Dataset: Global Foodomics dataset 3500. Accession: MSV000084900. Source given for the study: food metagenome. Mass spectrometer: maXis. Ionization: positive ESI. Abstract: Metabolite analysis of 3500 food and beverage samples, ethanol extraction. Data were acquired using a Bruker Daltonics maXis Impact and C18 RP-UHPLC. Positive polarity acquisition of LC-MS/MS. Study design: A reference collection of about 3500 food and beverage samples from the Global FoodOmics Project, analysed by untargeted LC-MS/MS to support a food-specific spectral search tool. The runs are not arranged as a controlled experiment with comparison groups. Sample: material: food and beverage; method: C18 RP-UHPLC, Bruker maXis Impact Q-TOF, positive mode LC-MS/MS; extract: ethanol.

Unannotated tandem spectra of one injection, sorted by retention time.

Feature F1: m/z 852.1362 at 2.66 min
m/z	231.113	622.029	158.096	214.085	232.116	623.037	188.072	159.100	215.087
Relative intensity	999	569	289	187	134	100	56	33	25

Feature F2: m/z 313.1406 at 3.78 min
m/z	313.141	161.065	139.051	291.128	207.054	269.115	163.028	277.096	189.045	145.017	251.083	181.038	233.068	174.072
Relative intensity	999	548	536	489	464	382	304	301	282	255	255	244	235	225

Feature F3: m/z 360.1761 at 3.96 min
m/z	360.181	347.167	303.142
Relative intensity	999	666	533

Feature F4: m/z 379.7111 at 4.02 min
m/z	233.070	357.169	375.199	347.170	89.061	335.154	277.097	133.086	251.082	349.182	183.078	260.110	189.046	207.056
Relative intensity	999	735	684	668	612	605	598	591	573	573	555	548	526	521

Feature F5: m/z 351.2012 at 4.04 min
m/z	89.061	133.085	177.113	124.082	221.139	199.095
Relative intensity	999	780	269	91	80	69

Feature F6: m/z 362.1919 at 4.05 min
m/z	362.190	133.087	89.061	163.026	360.182	177.112	251.082	277.099	359.685	207.050	233.068	189.043
Relative intensity	999	262	248	220	218	215	205	193	190	157	120	118

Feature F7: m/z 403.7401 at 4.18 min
m/z	133.087	89.059	224.092	206.080	321.126	196.086	233.070	277.091	174.068	177.116	262.124	161.063	221.136	227.106
Relative intensity	999	977	671	627	514	469	424	417	376	356	328	315	308	286

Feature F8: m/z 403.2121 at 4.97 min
m/z	263.082	309.083	281.090	264.084	181.086	206.086	151.073	282.092	247.085	291.076
Relative intensity	999	194	180	91	69	66	59	52	46	45

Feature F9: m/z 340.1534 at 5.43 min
m/z	135.044	121.065	136.047	103.052	203.070	122.070	93.068
Relative intensity	999	349	127	54	52	48	32

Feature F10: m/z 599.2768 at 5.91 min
m/z	310.142	311.144	514.188	349.107	121.066	515.194	462.196	312.146	377.102	227.072
Relative intensity	999	160	122	64	40	40	34	25	24	20

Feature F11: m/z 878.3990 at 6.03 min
m/z	308.126	309.129	456.691	326.136	457.192	590.254	447.686	590.756	593.263	448.188	457.694	310.131
Relative intensity	999	192	108	92	66	48	42	41	35	25	22	20

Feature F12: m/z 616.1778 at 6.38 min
m/z	616.177	557.161	558.166	540.006	393.971	477.997	558.014	455.984	614.182	475.991	413.978	559.174	112.074	555.168
Relative intensity	999	274	140	96	63	47	46	44	44	41	39	26	23	23
